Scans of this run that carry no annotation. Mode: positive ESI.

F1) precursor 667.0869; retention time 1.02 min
strong (>30%): 622.0262
medium (5-30%): 211.9694 400.7822 621.9570 623.0338

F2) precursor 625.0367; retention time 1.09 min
strong (>30%): 622.0294
medium (5-30%): 477.9885 540.0073 623.0326

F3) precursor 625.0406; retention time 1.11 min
strong (>30%): 622.0291
medium (5-30%): 477.9908 540.0055 623.0322

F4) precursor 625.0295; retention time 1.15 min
strong (>30%): 622.0287
medium (5-30%): 477.9879 540.0034 623.0310
weak (<5%): 558.0181

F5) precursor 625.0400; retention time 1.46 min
strong (>30%): 622.0298
medium (5-30%): 477.9892 540.0067 623.0345
weak (<5%): 558.0200

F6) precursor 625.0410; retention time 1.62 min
strong (>30%): 622.0340
medium (5-30%): 477.9934 540.0112 558.0198 623.0370
weak (<5%): 393.9713 475.9990

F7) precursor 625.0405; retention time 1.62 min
strong (>30%): 622.0286
medium (5-30%): 540.0062 623.0319
weak (<5%): 477.9884

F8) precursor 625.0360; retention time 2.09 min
strong (>30%): 622.0286
medium (5-30%): 477.9888 540.0048 558.0162 623.0291
weak (<5%): 455.9835 475.9919

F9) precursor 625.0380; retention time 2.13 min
strong (>30%): 622.0272
medium (5-30%): 477.9882 540.0074 558.0098 623.0326

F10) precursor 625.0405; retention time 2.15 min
strong (>30%): 622.0296
medium (5-30%): 393.9690 477.9894 540.0061 558.0170 623.0331

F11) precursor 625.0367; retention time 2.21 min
strong (>30%): 622.0245
medium (5-30%): 477.9880 540.0044 558.0121 623.0298
weak (<5%): 393.9675 475.9922 541.0078

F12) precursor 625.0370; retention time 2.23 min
strong (>30%): 622.0284
medium (5-30%): 477.9879 540.0076 623.0328

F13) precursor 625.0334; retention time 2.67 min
strong (>30%): 622.0298
medium (5-30%): 477.9904 540.0068 623.0341
weak (<5%): 558.0165

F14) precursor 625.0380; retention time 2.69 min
strong (>30%): 622.0305
medium (5-30%): 393.9705 477.9935 540.0076 623.0336
weak (<5%): 455.9895 558.0165

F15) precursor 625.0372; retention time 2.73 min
strong (>30%): 622.0321
medium (5-30%): 477.9911 540.0081 558.0181 623.0325
weak (<5%): 393.9669

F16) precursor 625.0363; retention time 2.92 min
strong (>30%): 622.0281
medium (5-30%): 477.9879 540.0051 558.0139 623.0305
weak (<5%): 393.9705 455.9867 475.9933

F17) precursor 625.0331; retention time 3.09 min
strong (>30%): 622.0286
medium (5-30%): 477.9921 540.0057 623.0323

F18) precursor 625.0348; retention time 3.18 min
strong (>30%): 622.0293
medium (5-30%): 477.9897 540.0065 623.0321
weak (<5%): 558.0173

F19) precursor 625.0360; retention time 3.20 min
strong (>30%): 622.0289 623.0326
medium (5-30%): 477.9900 540.0059

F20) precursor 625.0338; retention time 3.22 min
strong (>30%): 622.0292
medium (5-30%): 477.9898 540.0068 623.0294
weak (<5%): 558.0178

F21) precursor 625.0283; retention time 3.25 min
strong (>30%): 622.0290
medium (5-30%): 477.9862 540.0034 558.0192 623.0323
weak (<5%): 393.9688

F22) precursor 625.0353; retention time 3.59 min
strong (>30%): 622.0278
medium (5-30%): 477.9921 540.0065 623.0290
weak (<5%): 393.9722

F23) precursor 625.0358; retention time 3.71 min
strong (>30%): 622.0281
medium (5-30%): 477.9899 540.0074 623.0311
weak (<5%): 558.0209

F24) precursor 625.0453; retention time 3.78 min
strong (>30%): 622.0294
medium (5-30%): 477.9931 540.0048 623.0321

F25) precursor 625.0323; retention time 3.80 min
strong (>30%): 622.0275
medium (5-30%): 477.9883 540.0065 623.0322
weak (<5%): 455.9857 475.9883 558.0111

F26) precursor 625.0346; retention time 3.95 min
strong (>30%): 622.0278
medium (5-30%): 540.0057 623.0317
weak (<5%): 477.9894 558.0155

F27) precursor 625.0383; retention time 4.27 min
strong (>30%): 622.0286 623.0315
medium (5-30%): 477.9868 540.0039
weak (<5%): 455.9879 475.9970 558.0154

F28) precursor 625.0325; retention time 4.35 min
strong (>30%): 622.0229
medium (5-30%): 540.0008 623.0266
weak (<5%): 558.0149

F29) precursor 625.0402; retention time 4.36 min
strong (>30%): 622.0309
medium (5-30%): 393.9716 477.9934 540.0085 558.0220 623.0357
weak (<5%): 455.9874 475.9959

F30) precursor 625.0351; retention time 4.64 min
strong (>30%): 622.0309
medium (5-30%): 477.9912 540.0071 623.0341
weak (<5%): 558.0202

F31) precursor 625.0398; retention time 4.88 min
strong (>30%): 622.0294
medium (5-30%): 477.9898 540.0070 623.0321
weak (<5%): 558.0122

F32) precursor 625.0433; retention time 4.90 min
strong (>30%): 622.0286 623.0309
medium (5-30%): 477.9872 540.0059 558.0146
weak (<5%): 475.9931

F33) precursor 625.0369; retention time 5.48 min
strong (>30%): 622.0288
medium (5-30%): 477.9891 540.0051 623.0315
weak (<5%): 558.0162

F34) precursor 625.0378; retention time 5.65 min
strong (>30%): 622.0292
medium (5-30%): 477.9900 540.0079 558.0132 623.0312
weak (<5%): 393.9742

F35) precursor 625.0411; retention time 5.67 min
strong (>30%): 622.0291
medium (5-30%): 477.9882 540.0057 558.0157 623.0297
weak (<5%): 393.9731

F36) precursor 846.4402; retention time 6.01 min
strong (>30%): 119.0846 135.0801 281.1382 415.2110
medium (5-30%): 120.0886 416.2133 437.1952
weak (<5%): 136.0804 282.1410

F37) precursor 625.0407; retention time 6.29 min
strong (>30%): 622.0286
medium (5-30%): 455.9871 477.9903 540.0054 558.0153 623.0331
weak (<5%): 393.9718 413.9745

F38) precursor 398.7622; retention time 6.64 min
strong (>30%): 163.0141 319.1964 337.2063
medium (5-30%): 86.0967 124.9971 208.9605 241.0548 280.8820 290.9208 313.2111 314.2011 321.1584 331.2154 338.2068 339.2118 355.2154

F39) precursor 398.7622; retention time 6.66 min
strong (>30%): 337.2023
medium (5-30%): 95.0841 149.9883 163.0150 164.0096 167.0386 184.0737 224.1074 309.0725 313.1983 314.0335 319.1921 320.2020 338.2092 355.2136 379.3011
weak (<5%): 86.0954 119.0847 124.9970 162.9447 222.0162 264.9035 331.2083

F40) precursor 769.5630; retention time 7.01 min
strong (>30%): 184.0720
medium (5-30%): 143.1222 146.9790 184.0324 185.0820 211.1149 228.1425 255.9634 379.2918 577.5091 626.5197 627.5245 650.9845 758.5444 758.5898 759.5163

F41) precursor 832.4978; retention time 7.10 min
strong (>30%): 184.0734
medium (5-30%): 119.0895 120.0920 129.0978 207.9954 361.2814 478.3326 502.3210 503.3270 576.2539 577.2651 647.4979 648.5038 649.5063 796.5107 832.4915
weak (<5%): 86.0932 98.9857 121.1027 146.9812 245.2296 287.2332 374.2615 646.4978 771.4975 797.5042

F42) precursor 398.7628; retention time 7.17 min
strong (>30%): 319.1931 337.2025
medium (5-30%): 86.0969 124.9963 163.0157 181.0230 184.0734 313.2052 331.1397 331.2136 338.2052 355.2115 360.2206
weak (<5%): 119.0863 128.9820 144.0385 169.9768 209.0671 240.0313 314.1819 332.2135 339.2152 352.8402 365.1583

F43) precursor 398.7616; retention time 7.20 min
strong (>30%): 319.1946 337.2056
medium (5-30%): 123.1208 184.0691 271.1404 307.2618 313.2013 320.2014 331.2156 338.2043 339.1959 341.1690 341.1959 355.2077
weak (<5%): 379.0719

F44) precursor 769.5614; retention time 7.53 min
strong (>30%): 184.0740
medium (5-30%): 146.9764 625.5177 758.5796 759.5712
weak (<5%): 185.0753 269.2361

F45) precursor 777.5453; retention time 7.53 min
strong (>30%): 184.0748 721.4786
medium (5-30%): 146.9832 185.0812 186.0766 389.2538 575.4937 598.4881 619.3760 636.5453

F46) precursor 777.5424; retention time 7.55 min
strong (>30%): 184.0728
medium (5-30%): 86.0964 121.0478 146.9852 389.3037 478.3072 502.2739 502.3311 503.3298 524.3589 578.4752 597.4894 721.3902 721.5015 722.4754 758.5624 774.5745 775.5608

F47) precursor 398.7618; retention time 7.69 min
strong (>30%): 319.1979 337.2039 338.2125
medium (5-30%): 86.0961 124.9993 163.0162 184.0730 283.2675 313.2054 318.9851 320.2017 321.1986 331.2167 341.2311 355.2173
weak (<5%): 137.0067 155.0411 162.9515 163.1503 187.0049 190.1697 258.0374 283.1124 284.2212 337.1367 339.1894 348.9965

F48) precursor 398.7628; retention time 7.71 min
strong (>30%): 319.1910 337.2051
medium (5-30%): 86.0942 112.9854 124.0506 125.0014 149.0113 154.9709 163.0153 164.0173 169.0239 181.0261 184.0764 217.9507 224.0975 239.2376 240.0130 311.9436 313.2116 319.1260 320.1991 331.2177 336.2145 338.1248 338.2091 339.1481 340.2117 396.2659

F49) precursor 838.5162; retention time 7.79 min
strong (>30%): 184.0725
medium (5-30%): 109.1040 146.9824 185.0762 186.0742 187.0782 386.2762 478.3768 576.2831 651.5418 721.4135 721.4924 722.5021 780.5389 781.5739

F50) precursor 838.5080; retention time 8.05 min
strong (>30%): 184.0717
medium (5-30%): 139.1047 185.0737 212.0847 328.2881 385.2779 597.4938 651.5302 780.5284
weak (<5%): 131.0820 169.0966 266.0063 721.4694 722.4677

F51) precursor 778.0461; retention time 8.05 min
strong (>30%): 184.0724
medium (5-30%): 721.4736
weak (<5%): 185.0772 722.4662

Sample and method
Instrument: maXis
Study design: Blood samples from antibiotic-treated mice were profiled by mass spectrometry.
Run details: method: maXis qTOF; run type: blank
Data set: Antibiotic Mice blood 2.11.19
Tags: antibiotics
